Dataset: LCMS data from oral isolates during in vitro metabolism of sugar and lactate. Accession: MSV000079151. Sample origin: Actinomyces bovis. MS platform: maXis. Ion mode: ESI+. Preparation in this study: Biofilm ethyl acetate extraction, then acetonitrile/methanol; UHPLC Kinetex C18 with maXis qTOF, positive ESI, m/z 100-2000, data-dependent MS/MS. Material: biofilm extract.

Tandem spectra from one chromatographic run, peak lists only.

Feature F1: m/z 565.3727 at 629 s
Main peaks:
565.369
Other peaks:
178.965 194.935 292.942 293.105 316.973 321.878 333.194 346.879 362.110 364.899 416.209 438.977 439.328 457.312 458.129 465.234 477.999 483.182 517.853 545.220 563.192

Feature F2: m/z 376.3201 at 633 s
Main peaks:
376.318
Other peaks:
109.035 175.918 184.073 206.031 229.940 233.129 260.074 276.886 291.210 296.204 312.992 313.084 313.863 315.190 317.168 331.219 358.318 367.439 371.225 373.130 373.172

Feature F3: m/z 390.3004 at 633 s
Main peaks:
390.298
Other peaks:
127.010 162.948 163.014 190.971 200.873 217.857 233.187 234.840 269.028 284.048 290.884 293.975 294.845 329.235 348.999 358.992 367.416 370.256 370.969 371.766 376.945

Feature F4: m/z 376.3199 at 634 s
Main peaks:
376.316
Other peaks:
182.978 183.035 184.070 212.111 235.917 242.858 291.965 295.208 297.061 301.188 302.152 311.234 317.207 319.170 332.229 334.242 337.173 346.960 372.703 373.018 374.292

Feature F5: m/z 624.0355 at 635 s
Main peaks:
622.029
Other peaks:
289.940 393.970 413.974 455.989 475.991 477.990 540.006 541.013 558.014 624.032

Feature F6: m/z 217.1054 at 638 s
Main peaks:
217.104
Other peaks:
122.976 152.052 161.132 174.973 174.983 187.110 193.003 195.015 215.113

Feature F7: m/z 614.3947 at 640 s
Main peaks:
327.226 614.389
Other peaks:
107.965 303.142 305.188 309.210 313.215 337.100 339.238 388.968 458.760 473.454 529.603 531.657 540.953 557.167 559.293 569.339 583.309 589.439 590.386 609.544

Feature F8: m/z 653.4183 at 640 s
Main peaks:
184.072 327.229
Other peaks:
110.105 129.064 187.148 243.140 291.992 325.225 328.230 329.248 330.255 349.173 350.182 466.895 469.121 469.768 482.841 490.022 577.799 586.211 616.190 649.871

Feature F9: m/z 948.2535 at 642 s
Main peaks:
327.228
Other peaks:
140.138 158.964 250.182 324.200 325.214 328.164 328.236 329.240 330.255 364.762 544.124 550.750 617.203 624.871 644.005 645.005 645.037 646.046 685.219 699.157 888.799

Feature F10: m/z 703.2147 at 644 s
Main peaks:
172.114 383.070 385.067
Other peaks:
116.053 140.142 173.122 184.075 228.963 235.178 253.064 287.023 313.211 327.001 365.150 366.139 383.929 384.070 386.067 387.062 563.537 564.550 644.008

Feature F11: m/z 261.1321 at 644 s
Main peaks:
261.129
Other peaks:
95.085 173.853 175.144 189.127 193.994 219.110 222.196 232.027 236.967 247.104 253.857 258.277 259.281

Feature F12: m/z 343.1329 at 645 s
Main peaks:
116.052 172.115
Other peaks:
88.024 99.987 118.045 120.985 160.990 163.077 173.115 174.119 229.072 237.277 255.200 273.216 277.197 286.309 315.112 323.215 324.225 331.221 341.204 343.133

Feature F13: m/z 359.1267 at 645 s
Main peaks:
116.052 172.116 359.125
Other peaks:
108.077 117.957 187.140 210.087 225.080 225.131 243.065 245.090 269.884 272.115 278.279 284.082 299.267 300.977 321.229 338.351 353.059 357.181 357.211

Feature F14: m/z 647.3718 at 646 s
Main peaks:
116.053 172.114 327.228 329.245 343.129 345.234 644.005 645.007
Other peaks:
173.114 184.076 241.075 312.159 323.183 326.213 341.214 344.134 345.128 353.235 360.227 376.329 444.377 616.180

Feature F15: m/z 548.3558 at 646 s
Main peaks:
548.353
Other peaks:
172.110 239.034 267.157 281.101 298.180 325.265 333.129 336.925 353.115 373.268 376.316 384.764 387.074 397.385 437.232 467.050 488.833 525.873 535.574 542.681 545.350

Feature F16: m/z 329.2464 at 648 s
Main peaks:
327.231 329.245
Other peaks:
108.089 137.006 157.055 175.070 177.162 200.028 237.185 258.863 272.065 273.150 280.931 284.941 286.285 287.314 288.324 291.221 308.901 309.180 309.264 327.346

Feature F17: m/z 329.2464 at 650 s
Main peaks:
327.226 329.244
Other peaks:
121.011 126.945 131.084 132.842 205.081 232.931 233.904 235.056 271.252 280.951 283.887 286.305 287.223 287.314 297.689 305.089 313.295 317.264 317.895 327.387

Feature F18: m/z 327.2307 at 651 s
Main peaks:
285.274 286.309 325.217 327.229
Other peaks:
117.096 166.029 173.132 207.046 208.219 223.795 228.972 234.928 244.917 245.873 262.942 272.913 273.258 279.831 282.916 284.303 287.251 325.265

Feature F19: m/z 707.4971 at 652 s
Main peaks:
184.074 707.489
Other peaks:
124.997 165.087 166.065 282.273 308.296 346.883 376.324 403.202 404.658 416.185 482.741 528.456 555.811 563.534 597.852 644.995 703.576 705.555 705.603 705.978

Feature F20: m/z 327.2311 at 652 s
Main peaks:
286.308 327.231
Other peaks:
107.969 172.115 184.068 191.180 191.951 196.014 224.907 243.171 258.098 261.131 269.217 269.295 279.964 284.213 285.280 285.308 301.136 307.196 309.181 325.210

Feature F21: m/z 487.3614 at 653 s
Main peaks:
487.358
Other peaks:
121.105 173.080 184.076 213.121 231.936 280.261 295.112 319.807 320.936 327.652 341.209 341.853 350.260 357.986 381.904 387.964 389.145 406.879 411.998 418.881 462.802

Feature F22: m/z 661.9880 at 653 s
Main peaks:
185.133 256.903 315.964 327.224 330.251 346.227 357.204 357.234 359.256 361.236 363.289 425.210 479.249 490.291 515.080 568.774 586.785 596.884 606.153 659.567 659.985 661.994

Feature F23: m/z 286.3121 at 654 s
Main peaks:
286.311
Other peaks:
119.082 135.086 151.111 159.077 170.105 173.130 173.148 175.112 175.141 185.133 186.990 187.144 189.162 219.918 222.897 229.129 239.126 248.222 249.261 268.301 270.106

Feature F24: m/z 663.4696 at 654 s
Main peaks:
663.461
Other peaks:
137.129 183.086 191.100 261.109 291.139 315.193 327.229 357.881 366.924 369.269 409.159 422.915 425.194 437.232 478.748 489.718 589.758 607.874 624.080 659.980 660.635

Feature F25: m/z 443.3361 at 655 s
Main peaks:
443.332
Other peaks:
167.092 170.022 179.914 179.976 184.080 215.081 226.944 241.140 259.029 277.191 293.129 297.301 329.380 341.238 359.249 360.964 379.213 379.896 386.245 426.336 440.505

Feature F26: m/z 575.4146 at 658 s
Main peaks:
575.409
Other peaks:
107.969 202.844 215.183 226.072 226.941 235.047 239.178 264.260 347.939 355.089 365.119 365.146 393.203 435.781 449.844 472.801 474.806 505.903 510.829 553.209 572.449

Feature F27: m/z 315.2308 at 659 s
Main peaks:
315.229
Other peaks:
107.065 135.005 161.132 174.896 250.945 252.887 257.152 267.938 268.206 270.935 286.273 290.162 293.896 294.958 297.222 299.063 313.295 313.362 313.718

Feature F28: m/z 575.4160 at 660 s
Main peaks:
172.120 172.944 184.070 210.849 216.071 236.982 277.094 285.233 292.989 297.181 329.250 337.166 338.186 343.920 398.354 438.819 511.284 513.144 513.496 514.895 563.603 573.344

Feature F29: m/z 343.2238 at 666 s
Main peaks:
341.178
Other peaks:
108.997 123.010 151.080 153.023 157.028 163.076 174.097 178.096 187.224 191.039 193.050 224.069 241.078 263.132 278.162 301.215 305.192 319.060 332.193 341.234 343.225

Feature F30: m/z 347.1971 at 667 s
Main peaks:
347.195
Other peaks:
94.085 135.118 137.131 149.097 160.118 170.022 170.986 174.910 187.145 193.872 229.198 258.155 286.307 301.150 304.332 307.200 313.038 325.172 342.180 345.169 345.237

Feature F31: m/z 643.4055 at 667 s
Main peaks:
341.178 342.179
Other peaks:
150.132 177.987 207.055 211.072 213.107 300.201 325.194 327.231 337.099 338.176 338.674 343.179 343.224 345.169 359.186 361.235 377.197 598.032 622.023 637.229

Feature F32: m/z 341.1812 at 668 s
Main peaks:
341.178
Other peaks:
128.985 135.116 143.976 153.019 154.025 155.039 163.084 177.080 184.034 185.049 190.050 203.037 211.064 211.098 223.066 233.050 245.087 249.085 251.096 265.251 322.239

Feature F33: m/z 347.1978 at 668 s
Main peaks:
347.195
Other peaks:
135.003 144.004 147.078 149.136 154.992 173.067 175.160 187.110 260.100 280.231 282.220 287.170 301.938 307.231 309.220 317.147 331.261 337.945 342.175 345.166 345.240

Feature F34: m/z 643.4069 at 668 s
Main peaks:
341.178
Other peaks:
159.114 205.058 255.228 319.202 325.200 327.228 329.236 335.189 337.334 341.051 342.185 343.180 343.221 361.194 395.202 416.084 469.423 480.413 613.851 625.412 640.414

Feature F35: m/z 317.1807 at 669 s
Main peaks:
317.178
Other peaks:
97.969 109.103 110.975 111.079 122.078 123.120 129.021 132.996 140.919 145.115 151.041 165.023 172.034 183.030 187.077 211.063 222.181 227.178 258.108 279.125 287.176

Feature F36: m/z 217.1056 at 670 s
Main peaks:
217.105
Other peaks:
123.116 128.062 146.066 159.052 165.089 168.089 169.079 192.116 205.123 208.978 215.084 215.113 215.215

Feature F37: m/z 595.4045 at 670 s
Main peaks:
317.178 318.181 335.188
Other peaks:
152.084 167.077 208.055 231.088 286.319 319.184 319.218 320.174 320.241 323.199 324.189 327.232 329.243 336.195 353.202 427.829 456.287 509.199 577.278

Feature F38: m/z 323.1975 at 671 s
Main peaks:
323.194
Other peaks:
95.087 150.982 189.045 209.119 224.167 246.082 247.201 263.097 264.283 279.086 285.281 289.247 291.887 301.025 302.221 303.201 304.165 307.258 320.697 321.183 321.245

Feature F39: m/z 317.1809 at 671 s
Main peaks:
317.178
Other peaks:
107.047 109.100 119.086 137.141 160.877 161.081 161.129 165.122 168.097 175.010 177.096 182.118 188.146 199.061 211.063 213.118 223.170 279.232 280.239 291.132 315.230

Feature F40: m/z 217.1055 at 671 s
Main peaks:
217.104
Other peaks:
115.996 128.980 133.923 152.092 156.096 164.083 174.986 182.115 202.105 211.203

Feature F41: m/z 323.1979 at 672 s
Main peaks:
321.245 323.194
Other peaks:
97.061 98.066 119.084 135.114 151.148 185.006 185.884 191.092 191.180 214.915 220.178 223.063 245.099 260.110 261.189 265.028 280.215 283.130 303.174 321.173

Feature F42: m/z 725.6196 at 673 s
Main peaks:
374.301
Other peaks:
152.062 240.065 329.890 365.158 373.211 375.308 376.322 404.847 427.738 449.279 497.363 540.019 542.449 543.488 544.445 575.162 581.258 660.804 678.982 722.455 723.435

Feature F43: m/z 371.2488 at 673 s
Main peaks:
116.078 157.053 158.976 166.062 180.955 189.968 247.927 276.982 287.143 303.199 312.074 328.702 330.990 332.153 343.278 346.240 351.006 358.001 359.268 364.268 369.221 371.248

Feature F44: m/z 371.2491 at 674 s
Main peaks:
130.059 131.000 173.030 184.111 220.934 229.916 257.178 279.229 283.130 300.097 303.225 326.188 327.231 329.247 330.096 338.999 343.153 348.092 349.003 362.754 369.346 371.247

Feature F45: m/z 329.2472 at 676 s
Main peaks:
329.244
Other peaks:
95.083 136.929 160.090 240.843 243.088 250.910 253.784 255.203 258.082 267.978 269.864 271.242 283.086 283.917 284.122 286.314 287.310 311.161 317.181 322.228 327.223

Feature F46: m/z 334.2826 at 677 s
Main peaks:
132.934 145.105 183.116 194.963 202.915 265.131 268.075 285.943 291.717 293.203 311.198 318.183 332.229
Other peaks:
110.976 146.102 202.954 205.160 209.151 237.123 271.236 273.252 313.183

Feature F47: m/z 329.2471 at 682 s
Main peaks:
286.310 327.226 329.244
Other peaks:
135.121 163.146 189.162 219.980 227.196 239.246 258.856 262.152 271.241 272.956 286.987 287.307 287.898 307.925 308.974 309.019 313.271 326.677 327.328

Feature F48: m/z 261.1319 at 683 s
Main peaks:
261.130
Other peaks:
160.977 172.891 203.140 212.041 219.107 222.187 239.936 245.218 259.281

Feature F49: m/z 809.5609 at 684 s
Main peaks:
184.073
Other peaks:
125.000 135.000 144.045 184.238 226.944 264.278 315.918 321.899 394.830 415.889 422.911 427.244 466.852 468.543 522.323 537.146 605.531 644.007 709.748 739.587 809.556

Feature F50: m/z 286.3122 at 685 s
Main peaks:
286.310
Other peaks:
103.053 123.113 124.122 129.066 145.099 147.116 149.137 161.129 163.146 166.031 182.169 186.134 202.892 226.908 227.181 231.174 241.956 244.029 264.885 268.295 271.127

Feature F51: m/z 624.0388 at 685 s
Main peaks:
622.029
Other peaks:
331.954 351.959 393.971 413.983 415.973 455.985 475.993 477.988 540.004 558.019

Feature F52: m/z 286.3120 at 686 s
Main peaks:
286.310
Other peaks:
119.081 134.940 157.107 163.121 175.149 188.055 201.127 201.161 202.124 205.192 213.132 220.937 243.109 244.231 245.121 251.948 264.137 268.299 269.219 273.143 284.333

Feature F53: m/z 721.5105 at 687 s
Main peaks:
184.072 721.504
Other peaks:
155.086 186.079 226.953 243.935 263.013 331.145 353.227 367.218 391.141 407.719 432.170 495.398 537.279 606.275 629.970 644.014 664.447 668.439 669.813 678.515

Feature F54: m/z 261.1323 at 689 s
Main peaks:
261.131
Other peaks:
107.967 130.886 143.878 157.962 176.940 188.998 217.076 218.127 218.171 222.184 224.952 228.130 236.955 238.096 240.195 257.229 259.088 259.215 259.260 259.282

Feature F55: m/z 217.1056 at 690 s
Main peaks:
217.106
Other peaks:
91.019 125.084 127.008 129.023 132.036 135.104 135.927 175.110 175.845 192.912

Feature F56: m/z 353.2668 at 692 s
Main peaks:
353.265
Other peaks:
109.101 184.072 185.075 216.188 247.238 264.265 291.299 293.177 295.194 310.171 310.226 311.190 313.112 313.200 323.952 331.165 331.207 331.298 335.294 338.340 342.895

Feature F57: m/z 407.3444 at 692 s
Main peaks:
124.998 184.074 407.342
Other peaks:
165.130 173.135 178.976 182.088 184.881 198.028 211.969 214.958 223.120 264.269 311.006 313.116 329.182 336.928 341.209 351.229 364.306 368.389 387.012

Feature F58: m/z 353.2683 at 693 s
Main peaks:
353.265
Other peaks:
95.085 162.923 163.141 184.073 187.153 189.132 190.135 203.127 221.224 239.027 249.160 263.181 272.049 288.148 289.210 299.077 305.917 311.186 313.206 333.326 335.293

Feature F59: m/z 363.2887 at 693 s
Main peaks:
363.288
Other peaks:
107.967 125.000 132.989 140.997 163.111 163.149 184.074 189.157 215.180 242.907 278.969 283.163 287.230 305.256 320.719 321.239 325.209 333.256 337.217 342.773 361.282

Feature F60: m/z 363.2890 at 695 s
Main peaks:
363.286
Other peaks:
126.101 176.995 184.068 221.097 242.096 250.885 250.954 265.913 269.106 277.108 296.200 307.161 307.203 313.193 325.096 325.207 325.272 326.292 359.272 360.034 361.262

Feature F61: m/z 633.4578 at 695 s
Main peaks:
633.454
Other peaks:
107.967 164.009 177.112 226.947 228.100 279.911 293.184 295.160 313.271 353.268 354.260 425.313 440.138 523.798 548.189 562.861 563.178 583.564 611.102 613.767 630.355

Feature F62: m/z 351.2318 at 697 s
Main peaks:
351.229
Other peaks:
117.068 146.054 147.119 149.131 184.072 185.130 187.150 193.122 198.135 199.114 202.173 245.159 245.735 277.118 283.234 307.262 308.230 309.220 312.176 313.204 349.181

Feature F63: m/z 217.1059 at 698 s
Main peaks:
217.104
Other peaks:
93.076 119.060 129.073 131.084 133.097 135.063 138.023 139.007 151.075 167.056 170.087 173.046 174.134 174.898 175.112 176.149 181.051 195.071 197.133 203.037 215.066
